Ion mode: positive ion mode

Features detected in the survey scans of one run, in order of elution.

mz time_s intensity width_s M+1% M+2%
137.966 798 1.3e1 4 - -
163.997 798 6.1e0 3 - -
113.967 798 3.6e1 6 - -
313.279 798 1.6e1 3 - -
258.900 798 8.1e0 5 - -
158.005 798 7.5e0 7 - -
270.100 799 4.1e1 14 - -
115.970 799 2.3e1 6 - -
145.962 799 2.1e1 5 - -
274.874 799 1.0e1 4 - -
111.117 799 5.1e0 4 - -
290.616 799 3.7e1 9 - -
965.546 799 1.9e1 5 - -
467.264 799 1.3e1 4 - -
114.014 799 8.1e0 3 - -
100.961 799 7.1e0 4 - -
223.996 800 3.8e1 4 - -
578.198 800 3.3e1 8 - -
271.102 800 1.8e1 8 - -
110.523 800 6.9e0 6 - -
140.999 800 3.6e1 15 - -
685.123 800 1.1e1 4 - -
114.019 800 1.0e1 5 - -
167.989 801 6.1e0 3 - -
241.889 801 3.9e1 9 - -
338.287 801 2.4e1 9 - -
639.122 801 1.5e1 8 - -
489.169 802 9.3e0 4 - -
153.986 802 8.1e0 4 - -
213.888 802 7.1e0 5 - -
223.991 802 3.6e1 4 - -
578.210 802 2.9e1 6 - -
300.978 802 2.9e1 4 - -
144.987 802 1.3e1 3 - -
531.383 802 1.2e1 7 - -
488.366 802 8.1e0 5 - -
183.966 802 7.1e0 7 - -
161.968 802 6.1e0 6 - -
101.510 803 1.3e1 5 - -
101.008 803 8.1e0 5 - -
532.395 803 7.1e0 3 - -
130.972 803 1.1e1 6 - -
101.077 803 7.8e0 4 - -
102.091 803 5.1e0 6 - -
243.893 804 2.8e1 3 - -
108.965 804 9.1e0 3 - -
565.212 804 7.1e0 3 - -
448.256 804 2.8e1 11 - -
145.959 804 2.4e1 10 - -
580.225 804 1.1e1 6 - -
457.229 804 1.0e1 7 - -
156.982 804 9.2e0 5 - -
579.205 805 1.3e1 4 - -
125.966 805 1.1e1 4 - -
126.972 805 7.1e0 5 - -
111.965 805 5.3e0 5 - -
491.183 806 1.9e1 7 - -
263.250 806 1.5e1 4 - -
578.199 806 2.3e1 7 - -
302.982 807 3.3e1 4 - -
526.445 807 1.4e1 5 - -
154.977 807 4.1e1 6 - -
1019.499 807 5.1e0 3 - -
466.260 808 2.7e1 6 - -
443.337 808 2.4e1 6 - -
101.012 808 1.0e1 3 - -
243.888 809 4.1e1 5 - -
487.372 809 3.0e1 6 - -
112.517 809 2.9e1 9 - -
144.990 809 1.2e1 6 - -
263.241 809 1.2e1 5 - -
241.887 810 4.5e1 5 - -
417.252 810 3.3e1 3 - -
493.177 810 1.0e1 6 - -
169.981 810 7.4e0 4 - -
223.995 810 4.5e1 8 - -
290.613 810 4.1e1 9 - -
142.991 810 3.1e1 11 - -
639.150 810 2.2e1 4 - -
114.015 811 1.0e1 4 - -
111.118 811 8.1e0 4 - -
443.345 811 2.4e1 7 - -
114.021 812 1.2e1 4 - -
746.572 812 5.1e0 2 - -
147.961 812 5.1e0 4 - -
290.618 812 3.3e1 3 - -
466.277 812 3.2e1 4 - -
578.189 812 3.1e1 3 - -
241.892 813 4.1e1 8 - -
483.279 813 3.9e1 4 - -
491.287 813 2.2e1 5 - -
125.971 813 1.6e1 9 - -
473.276 813 1.5e1 4 - -
300.988 813 1.4e1 5 - -
302.986 813 3.4e1 14 - -
457.229 813 7.1e0 3 - -
110.520 813 7.1e0 4 - -
154.968 814 3.0e1 3 - -
101.073 814 1.4e1 6 - -
149.989 814 9.1e0 5 - -
158.963 814 3.4e1 16 - -
154.975 814 3.3e1 11 - -
418.254 815 1.0e1 2 - -
186.981 815 4.9e1 10 - -
113.967 815 3.8e1 31 - -
117.960 815 1.4e1 3 - -
128.956 815 1.4e1 11 - -
178.995 815 1.2e1 8 - -
112.965 815 7.1e0 11 - -
536.201 816 2.0e1 5 - -
111.126 816 6.1e0 9 - -
682.115 816 5.1e0 7 - -
541.196 816 2.4e1 6 - -
473.262 816 1.6e1 6 - -
165.991 817 3.5e1 8 - -
290.614 817 2.9e1 4 - -
578.202 817 2.1e1 6 - -
102.090 817 6.1e0 4 - -
241.886 817 4.2e1 4 - -
537.205 817 3.3e1 8 - -
158.965 818 3.5e1 13 - -
270.102 818 2.9e1 9 - -
538.199 818 1.4e1 5 - -
245.875 818 1.9e1 3 - -
312.268 819 5.2e1 8 - -
483.276 819 3.8e1 10 - -
417.245 819 3.2e1 8 - -
506.274 819 1.1e1 3 - -
579.185 819 1.1e1 3 - -
229.143 819 6.1e0 3 - -
543.191 819 6.1e0 5 - -
223.996 819 3.9e1 11 - -
145.959 819 2.6e1 6 - -
304.977 819 1.2e1 7 - -
137.963 819 1.1e1 10 - -
443.339 820 2.4e1 7 - -
125.967 820 1.3e1 4 - -
291.605 820 1.0e1 5 - -
493.165 820 1.0e1 4 - -
491.158 820 9.1e0 5 - -
270.604 820 8.1e0 4 - -
161.977 821 6.1e0 4 - -
165.989 821 2.6e1 11 - -
142.993 821 2.0e1 6 - -
506.268 821 1.2e1 5 - -
335.135 821 5.1e0 4 - -
154.971 822 3.1e1 11 - -
537.194 822 2.5e1 4 - -
511.234 822 1.2e1 6 - -
110.982 822 8.5e0 4 - -
126.966 822 6.1e0 5 - -
146.981 822 4.9e0 4 - -
457.233 823 5.1e0 5 - -
125.970 823 1.5e1 8 - -
541.209 823 1.5e1 6 - -
224.991 823 1.3e1 7 - -
482.423 824 1.4e1 5 - -
101.510 824 1.2e1 14 - -
160.984 824 6.1e0 5 - -
790.599 825 1.1e1 4 - -
264.239 825 6.1e0 4 - -
280.270 825 1.6e1 4 - -
491.177 825 1.0e1 4 - -
141.959 826 4.8e1 6 - -
140.957 826 1.8e1 4 - -
163.990 826 1.0e1 4 - -
336.326 827 3.2e1 3 - -
465.265 827 3.1e1 4 - -
286.909 827 1.2e1 5 - -
126.973 827 6.4e0 7 - -
289.616 827 5.1e0 4 - -
702.554 827 9.1e0 9 - -
100.013 828 2.2e1 35 - -
280.265 828 1.6e1 5 - -
408.369 828 1.5e1 3 - -
394.362 828 1.2e1 2 - -
141.989 828 3.1e1 5 - -
112.520 829 3.4e1 14 - -
114.019 829 1.1e1 7 - -
108.022 829 8.1e0 7 - -
795.553 829 5.5e0 7 - -
338.358 829 5.1e0 4 - -
101.011 830 1.3e1 16 - -
407.346 830 1.0e1 5 - -
422.400 830 7.1e0 4 - -
489.169 830 5.1e0 4 - -
115.968 831 3.3e1 37 - -
167.988 831 6.1e0 8 - -
182.188 831 5.1e0 4 - -
409.377 831 5.1e0 4 - -
102.131 831 8.1e0 5 - -
117.961 832 1.3e1 7 - -
125.966 832 1.3e1 6 - -
158.961 832 2.5e1 4 - -
114.016 832 1.3e1 12 - -
658.504 832 9.1e0 9 - -
100.955 832 5.5e0 5 - -
702.537 833 1.3e1 6 - -
144.983 833 2.0e1 3 - -
702.552 833 1.2e1 4 - -
